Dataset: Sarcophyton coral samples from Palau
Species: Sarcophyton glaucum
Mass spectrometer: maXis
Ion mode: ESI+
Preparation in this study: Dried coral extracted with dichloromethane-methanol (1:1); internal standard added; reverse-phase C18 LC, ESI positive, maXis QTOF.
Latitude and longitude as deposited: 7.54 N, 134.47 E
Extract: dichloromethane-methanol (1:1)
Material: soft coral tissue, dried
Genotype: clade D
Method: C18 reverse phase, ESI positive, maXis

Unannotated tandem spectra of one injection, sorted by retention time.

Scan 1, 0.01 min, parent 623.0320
mass = [269.9236,289.9315,290.9164,291.9250,331.9424,351.9513,353.9461,393.9634,395.9605,413.9721,415.9667,455.9821,475.9898,477.9864,540.0042,541.0070,558.0163,623.0322]
h = [4,5,4,4,10,7,4,17,4,11,11,16,18,29,83,10,27,100]

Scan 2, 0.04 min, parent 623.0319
mass = [269.9226,289.9309,311.9346,331.9435,351.9520,353.9455,393.9623,413.9707,415.9667,455.9833,457.9777,475.9893,477.9850,478.9843,540.0045,541.0061,558.0150,623.0317]
h = [4,7,4,9,10,4,18,11,12,18,7,20,32,4,89,10,29,100]

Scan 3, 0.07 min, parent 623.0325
mass = [269.9224,289.9299,331.9435,333.9401,351.9494,353.9446,393.9637,413.9688,415.9653,455.9821,457.9797,475.9891,477.9855,478.9864,540.0042,541.0078,558.0149,623.0316]
h = [4,7,10,4,8,4,20,12,13,17,5,21,34,5,90,10,30,100]

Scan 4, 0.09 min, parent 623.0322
mass = [269.9235,289.9303,290.9149,331.9435,351.9509,353.9464,373.9541,393.9621,413.9717,415.9669,455.9823,457.9800,475.9890,477.9853,540.0041,541.0063,558.0152,623.0317]
h = [4,6,4,12,7,5,4,19,13,10,19,4,19,40,93,12,34,100]

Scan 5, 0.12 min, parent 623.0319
mass = [289.9312,290.9135,331.9427,351.9518,353.9469,373.9579,393.9642,413.9702,415.9665,455.9823,457.9784,475.9900,477.9862,478.9832,540.0044,541.0090,558.0151,623.0316]
h = [5,4,10,7,5,4,19,12,13,15,6,16,32,4,85,9,28,100]

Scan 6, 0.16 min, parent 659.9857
mass = [325.2057,327.2217,339.1828,340.1863,341.1988,342.2030,343.1769,343.2092,344.1854,344.2131,345.2257,355.1804,355.2170,357.1964,358.2036,622.0255]
h = [6,7,25,6,100,27,10,21,7,9,12,17,6,15,5,4]

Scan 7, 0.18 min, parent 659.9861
mass = [339.1832,340.1883,341.1984,342.2008,343.1772,343.2158,345.2260,355.1808,355.2189,357.1934,358.1996,622.0224]
h = [33,12,100,18,9,21,13,16,4,17,6,4]

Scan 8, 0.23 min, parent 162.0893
mass = [58.0296,60.0446,60.9926,84.9949,86.0272,100.0465,101.0294,102.0608,103.0089,103.0626,114.0637,116.0788,130.0590,160.0740,162.0894]
h = [2,1,2,3,1,1,1,22,5,1,1,4,2,2,100]

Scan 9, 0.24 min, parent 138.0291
mass = [65.0024,77.9994,79.0072,80.0148,92.0176,93.0252,94.0336,95.0368,96.0130,110.0312,125.0194,136.0131,138.0292]
h = [5,13,8,2,39,16,52,4,7,14,3,3,100]

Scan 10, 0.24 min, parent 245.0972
mass = [127.9926,137.0450,138.0514,150.0542,151.0621,155.0583,163.0640,168.0667,183.0553,184.0635,185.0698,186.0792,187.0830,199.0524,199.0877,209.0742,230.0731,245.0976]
h = [5,33,6,19,7,7,9,7,7,27,5,100,6,5,7,10,29,45]

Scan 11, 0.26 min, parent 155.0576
mass = [95.0290,109.0466,110.0542,111.0603,137.0452,155.0579]
h = [21,100,66,6,11,42]

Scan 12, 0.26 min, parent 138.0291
mass = [65.0020,77.9997,79.0078,92.0176,93.0248,94.0334,95.0376,96.0129,110.0308,119.0074,136.0134,138.0291]
h = [6,17,9,44,20,61,4,13,11,3,4,100]

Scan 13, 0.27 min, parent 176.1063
mass = [82.0313,83.0169,83.0398,84.9960,87.0338,92.8671,98.0651,99.0686,114.0625,127.0354,128.0810,129.0869,139.9291,142.0631,173.9987,174.0903,176.1073]
h = [16,4,9,10,5,8,21,6,21,6,14,8,5,8,7,100,25]

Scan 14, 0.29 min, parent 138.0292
mass = [65.0015,77.9995,79.0066,92.0175,93.0243,94.0334,95.0366,96.0135,110.0045,110.0305,119.0076,125.0202,136.0132,138.0290]
h = [2,9,6,38,16,51,3,10,5,13,3,4,3,100]

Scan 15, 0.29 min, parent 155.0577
mass = [95.0288,109.0467,110.0543,111.0609,137.0453,155.0576]
h = [23,100,67,8,8,46]

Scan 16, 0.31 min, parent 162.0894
mass = [72.0094,75.0100,101.0293,102.0614,103.0107,105.0404,114.0619,115.0263,116.0775,117.0390,128.0259,132.0573,143.0467,144.0547,145.0406,145.0582,155.0355,162.0895]
h = [4,3,10,27,5,4,3,11,4,10,3,3,19,33,5,6,3,100]

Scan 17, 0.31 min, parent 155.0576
mass = [95.0289,109.0467,110.0541,111.0590,137.0445,155.0574]
h = [20,100,61,11,14,48]

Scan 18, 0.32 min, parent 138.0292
mass = [65.0024,77.9997,79.0085,80.0134,92.0174,93.0246,94.0335,95.0380,96.0134,110.0305,119.0095,125.0205,136.0128,138.0294]
h = [7,12,7,3,36,9,52,3,5,11,4,2,3,100]

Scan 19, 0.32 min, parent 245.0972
mass = [137.0450,150.0543,151.0602,153.0415,155.0337,155.0562,168.0670,183.0557,184.0625,185.0681,186.0790,187.0842,197.0723,199.0904,209.0747,214.1599,230.0731,245.0968]
h = [43,30,12,6,8,8,14,6,22,7,100,11,6,11,7,9,32,58]

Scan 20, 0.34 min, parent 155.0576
mass = [68.0128,95.0283,109.0464,110.0543,111.0617,137.0453,155.0583]
h = [4,26,100,66,8,13,42]

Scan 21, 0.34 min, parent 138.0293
mass = [65.0030,77.9994,79.0079,80.0145,92.0174,93.0249,94.0337,96.0126,110.0309,138.0293]
h = [6,10,11,4,44,9,64,8,13,100]

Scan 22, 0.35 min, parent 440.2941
mass = [135.0540,392.2346,406.2508,437.2644,438.2787,440.2922]
h = [4,5,6,5,100,39]

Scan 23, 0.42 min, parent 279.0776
mass = [92.0179,95.0293,108.0149,122.0439,124.0595,125.0621,155.9877,186.0119,204.0244,213.0947,279.0768]
h = [31,5,55,7,100,6,52,41,52,20,16]

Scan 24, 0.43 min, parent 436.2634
mass = [93.0379,109.0342,145.0765,147.0552,149.0710,151.0500,163.0521,167.0505,206.0975,274.1320,390.2215,392.2329,403.1665,405.1803,407.1971,419.1606,421.1794,436.2645]
h = [11,12,11,12,17,10,12,11,16,23,19,11,17,14,15,15,18,100]

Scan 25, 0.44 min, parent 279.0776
mass = [92.0174,95.0286,108.0150,122.0430,123.0512,124.0595,125.0446,125.0616,155.9877,186.0123,204.0247,213.0953,279.0770]
h = [38,6,68,10,5,100,4,8,52,36,55,23,11]

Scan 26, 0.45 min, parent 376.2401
mass = [105.0391,107.0547,119.0575,125.0690,133.0751,135.0539,145.0756,147.0552,149.0704,157.0809,159.0929,163.0517,169.0778,175.0536,183.0955,187.0917,358.2286,376.2404]
h = [34,34,52,36,36,43,56,62,42,39,38,37,45,78,38,38,37,100]

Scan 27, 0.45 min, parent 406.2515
mass = [105.0398,131.0587,135.0553,147.0556,149.0711,159.0577,159.0928,161.0733,167.0499,173.0733,195.0964,251.1165,359.1714,374.2242,376.2400,389.1918,404.2390,406.2519]
h = [33,25,31,25,20,25,22,50,21,22,26,22,22,45,21,27,30,100]

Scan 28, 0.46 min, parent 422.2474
mass = [105.0406,107.0563,133.0749,135.0545,147.0566,149.0706,151.0498,159.0925,163.0522,171.0928,359.1796,374.2254,391.1616,403.1684,405.1829,420.2288,420.2739,422.2498]
h = [51,49,48,39,36,61,47,48,42,34,34,80,53,57,57,51,39,100]

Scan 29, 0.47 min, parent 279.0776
mass = [92.0176,95.0287,108.0150,122.0433,124.0596,125.0627,155.9877,186.0125,204.0241,213.0956,279.0775]
h = [28,8,51,6,100,5,36,27,32,16,12]

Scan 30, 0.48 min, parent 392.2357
mass = [93.0386,105.0404,107.0560,119.0570,123.0527,133.0750,135.0522,135.0915,145.0765,147.0548,157.0783,159.0924,161.0728,169.0771,375.1702,390.1863,390.2567,392.2361]
h = [67,62,77,100,64,77,57,62,55,56,67,63,67,60,54,64,62,99]

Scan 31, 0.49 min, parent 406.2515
mass = [105.0405,119.0571,123.0527,133.0735,135.0542,145.0760,159.0952,161.0723,179.0502,211.0910,213.1096,331.1498,347.1730,387.1691,389.1787,404.1650,404.2361,406.2509]
h = [34,28,19,28,33,40,18,22,19,20,23,19,20,23,19,32,25,100]

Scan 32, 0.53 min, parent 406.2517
mass = [95.0174,107.0562,121.0360,123.0159,131.0582,133.0757,145.0753,147.0557,157.0773,159.0930,161.0363,163.0538,175.0524,203.0892,374.2262,375.1707,387.1672,406.2523]
h = [41,46,62,29,30,39,37,29,49,41,32,41,60,30,59,30,40,100]

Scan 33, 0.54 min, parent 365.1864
mass = [93.0376,105.0407,107.0560,119.0574,131.0574,133.0750,135.0544,143.0616,145.0766,147.0554,149.0704,159.0576,159.0939,161.0730,169.0800,173.0752,177.0703,201.1087]
h = [46,68,42,65,49,82,68,47,100,39,44,39,46,62,42,44,42,38]

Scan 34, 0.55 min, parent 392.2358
mass = [81.0363,105.0395,119.0579,131.0582,135.0545,145.0772,147.0553,147.0917,149.0351,157.0801,161.0730,171.0946,203.0459,215.0910,251.1087,346.1926,390.1837,390.2560]
h = [49,63,83,75,49,86,55,56,49,56,52,70,58,50,100,68,64,77]

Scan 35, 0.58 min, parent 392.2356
mass = [91.0224,93.0386,95.0173,105.0388,135.0543,145.0767,157.0779,177.0699,203.0489,251.1113,319.1396,346.1916,361.1545,373.1538,389.1828,390.1868,390.2547,392.2317]
h = [34,28,31,31,28,26,34,27,40,100,28,54,27,28,30,57,31,69]

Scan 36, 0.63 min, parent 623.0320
mass = [289.9290,291.9261,329.9471,331.9432,351.9515,373.9562,393.9629,413.9705,415.9662,455.9821,457.9779,475.9889,477.9851,540.0035,541.0039,558.0153,559.0191,623.0317]
h = [7,5,4,12,7,4,18,13,12,19,5,21,35,93,9,30,4,100]

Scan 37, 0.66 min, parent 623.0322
mass = [289.9309,307.1415,331.9423,351.9508,353.9447,373.9556,393.9626,413.9703,415.9644,455.9821,457.9763,475.9901,477.9845,478.9867,540.0038,541.0061,558.0145,623.0317]
h = [6,5,10,9,4,5,21,12,12,16,7,19,35,4,91,10,30,100]

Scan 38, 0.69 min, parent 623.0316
mass = [289.9312,290.9141,291.9261,331.9427,351.9512,353.9452,393.9628,395.9598,413.9701,415.9662,455.9816,457.9785,475.9895,477.9857,540.0040,541.0082,558.0156,623.0319]
h = [5,5,4,12,8,5,21,4,15,14,20,6,20,37,96,9,33,100]

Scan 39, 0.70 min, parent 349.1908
mass = [105.0400,107.0559,109.0347,119.0572,131.0591,135.0540,143.0594,145.0759,147.0553,149.0726,157.0778,159.0935,161.0728,169.0795,173.0750,173.1108,175.0898,177.0690]
h = [100,76,65,68,72,76,57,85,61,58,68,52,86,52,78,49,50,65]

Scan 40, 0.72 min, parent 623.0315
mass = [269.9224,287.9350,289.9298,331.9425,351.9503,353.9461,373.9554,393.9631,413.9702,415.9655,455.9841,457.9780,475.9896,477.9858,540.0037,541.0061,558.0152,623.0321]
h = [4,4,6,11,8,5,5,24,13,14,19,6,25,35,96,11,30,100]

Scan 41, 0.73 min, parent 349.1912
mass = [105.0404,107.0560,119.0571,123.0519,129.0444,131.0590,133.0744,135.0542,143.0606,145.0773,147.0559,157.0780,159.0558,161.0728,171.0943,173.0749,175.0899,213.1099]
h = [51,48,94,45,46,56,69,78,82,100,67,67,47,75,66,53,51,45]

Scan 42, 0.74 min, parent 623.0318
mass = [289.9301,331.9438,333.9393,351.9501,373.9564,393.9630,395.9584,413.9704,415.9655,455.9822,457.9764,475.9905,477.9849,478.9790,540.0047,541.0081,558.0154,623.0316]
h = [6,12,5,8,4,20,4,14,11,16,5,23,36,4,86,10,28,100]

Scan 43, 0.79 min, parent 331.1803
mass = [95.0184,105.0392,107.0556,119.0573,121.0604,123.0536,129.0419,133.0747,135.0530,143.0609,145.0772,157.0766,159.0922,161.0722,163.0505,169.0805,171.0935,177.0689]
h = [48,49,64,88,100,55,48,44,83,46,91,52,46,91,51,58,46,58]

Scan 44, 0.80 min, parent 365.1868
mass = [95.0178,105.0396,107.0555,109.0352,119.0580,131.0590,133.0747,135.0538,143.0600,145.0761,147.0562,149.0726,157.0770,159.0582,159.0930,161.0727,165.0672,173.0758]
h = [52,78,61,74,64,84,74,68,84,61,100,60,71,62,54,50,54,47]

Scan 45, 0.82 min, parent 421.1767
mass = [175.0531,177.0673,345.1643,345.1930,373.1508,373.1909,375.1643,376.2405,385.1590,387.1678,389.1872,390.1917,391.2015,392.2029,401.1474,403.1666,419.1922,421.1764]
h = [16,14,13,21,14,20,18,14,14,29,43,13,100,15,13,31,63,85]

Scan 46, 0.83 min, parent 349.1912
mass = [95.0182,105.0396,107.0554,109.0357,119.0570,131.0598,135.0539,143.0605,145.0763,147.0561,157.0783,159.0927,161.0729,163.0520,169.0793,171.0949,187.0915,213.1081]
h = [49,100,73,60,71,50,68,63,89,63,71,66,69,65,69,55,58,56]

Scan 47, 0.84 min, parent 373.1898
mass = [95.0167,119.0539,143.0623,145.0750,149.0706,157.0782,165.0923,171.0927,173.0750,175.0519,183.0911,197.1139,225.1106,355.1841,357.1566,357.1915,371.1737,373.1924]
h = [8,5,5,4,5,5,14,5,6,5,4,6,5,4,5,8,22,100]

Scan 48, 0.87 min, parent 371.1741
mass = [93.0367,95.0555,119.0568,121.0748,123.0524,131.0598,133.0748,143.0567,145.0741,153.0719,157.0773,159.0915,161.0693,165.0684,175.0514,369.1649,369.1923,371.1742]
h = [11,10,15,15,8,11,10,10,11,9,14,10,9,10,13,10,14,100]

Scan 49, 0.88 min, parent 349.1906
mass = [91.0227,105.0404,109.0357,119.0580,121.0738,131.0593,133.0754,135.0534,143.0594,145.0778,147.0558,149.0703,157.0776,159.0945,161.0720,163.0535,171.0954,183.0950]
h = [58,70,66,77,50,55,67,72,61,67,58,54,53,50,100,51,54,49]

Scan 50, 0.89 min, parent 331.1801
mass = [95.0176,105.0398,107.0562,119.0567,131.0588,133.0742,135.0534,143.0601,145.0749,149.0717,157.0774,159.0568,161.0721,163.0527,171.0946,173.0745,175.0905,209.1131]
h = [56,47,48,62,64,59,48,48,49,50,100,50,47,86,53,46,61,52]

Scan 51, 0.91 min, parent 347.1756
mass = [93.0379,95.0177,105.0400,107.0561,109.0360,119.0579,121.0368,131.0592,133.0749,143.0601,145.0766,147.0554,149.0715,157.0766,161.0727,163.0524,173.0747,177.0716]
h = [68,77,80,81,65,71,61,77,76,94,98,64,67,85,66,100,59,65]

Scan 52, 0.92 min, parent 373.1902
mass = [95.0155,107.0563,129.0389,145.0765,163.0475,171.0948,173.0724,177.0689,195.0968,233.0976,259.1137,315.1486,327.1554,353.1639,357.1593,371.1334,371.1772,373.1908]
h = [4,3,4,4,4,5,3,4,4,6,3,8,3,3,7,5,22,100]

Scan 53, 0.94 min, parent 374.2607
mass = [95.0178,107.0567,119.0572,133.0740,135.0561,137.0693,145.0775,159.0552,159.0922,161.0717,163.0526,173.0742,175.0523,356.2482,357.1579,359.1761,372.1754,374.2604]
h = [8,7,10,5,4,5,5,5,6,6,5,9,5,7,5,5,6,100]

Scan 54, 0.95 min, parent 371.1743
mass = [95.0546,99.0143,105.0396,107.0568,109.0356,121.0729,123.0526,133.0755,135.0547,145.0777,147.0567,147.0912,151.0510,159.0944,165.0646,171.0938,369.1755,371.1735]
h = [12,11,16,22,12,11,19,11,15,18,16,11,11,20,14,13,11,100]

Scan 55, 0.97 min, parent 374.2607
mass = [107.0547,119.0572,131.0578,145.0763,157.0766,161.0735,163.0533,167.0689,173.0754,173.1103,177.0684,183.0947,185.1092,189.0694,213.1101,356.2477,372.1769,374.2614]
h = [5,6,5,8,8,4,6,5,6,4,7,5,5,5,4,7,6,100]

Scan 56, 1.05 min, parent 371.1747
mass = [105.0411,108.0615,133.0746,137.0324,143.0606,145.0741,147.0161,149.0717,159.0938,171.0956,173.0759,177.1035,185.1138,201.1073,353.1666,355.1812,369.1589,371.1743]
h = [5,3,4,3,4,3,4,5,3,4,3,3,3,3,3,3,8,100]

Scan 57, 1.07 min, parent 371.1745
mass = [91.0239,107.0562,109.0380,123.0505,133.0736,145.0763,147.0562,157.0758,159.0557,161.0730,177.0676,199.1239,227.1245,269.9294,343.1783,369.1570,369.2017,371.1737]
h = [2,3,3,3,2,2,2,3,2,3,3,3,2,2,3,4,2,100]

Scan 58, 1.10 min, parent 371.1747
mass = [105.0397,107.0565,109.0359,119.0587,121.0738,131.0587,133.0757,135.0545,143.0625,161.0729,171.0952,175.0888,187.0534,247.9179,297.9799,315.1474,369.1561,371.1736]
h = [4,4,3,6,6,7,7,6,3,4,5,3,4,3,3,3,9,100]

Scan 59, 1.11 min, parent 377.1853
mass = [93.0378,105.0384,131.0576,133.0743,143.0572,147.0568,157.0785,159.0924,161.0714,163.0502,173.0760,175.0537,199.0940,339.1823,359.1723,375.1712,375.2021,377.1861]
h = [9,9,16,12,7,10,7,11,8,10,7,7,7,11,30,18,20,100]

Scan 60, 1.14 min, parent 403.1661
mass = [131.0595,143.0591,233.1029,275.1115,315.1480,327.1487,343.1412,343.1826,357.1201,357.1602,371.1408,371.1731,373.1579,385.1540,387.1664,401.1480,401.1849,403.1641]
h = [23,19,25,28,25,19,20,24,22,27,24,20,28,23,21,29,37,100]
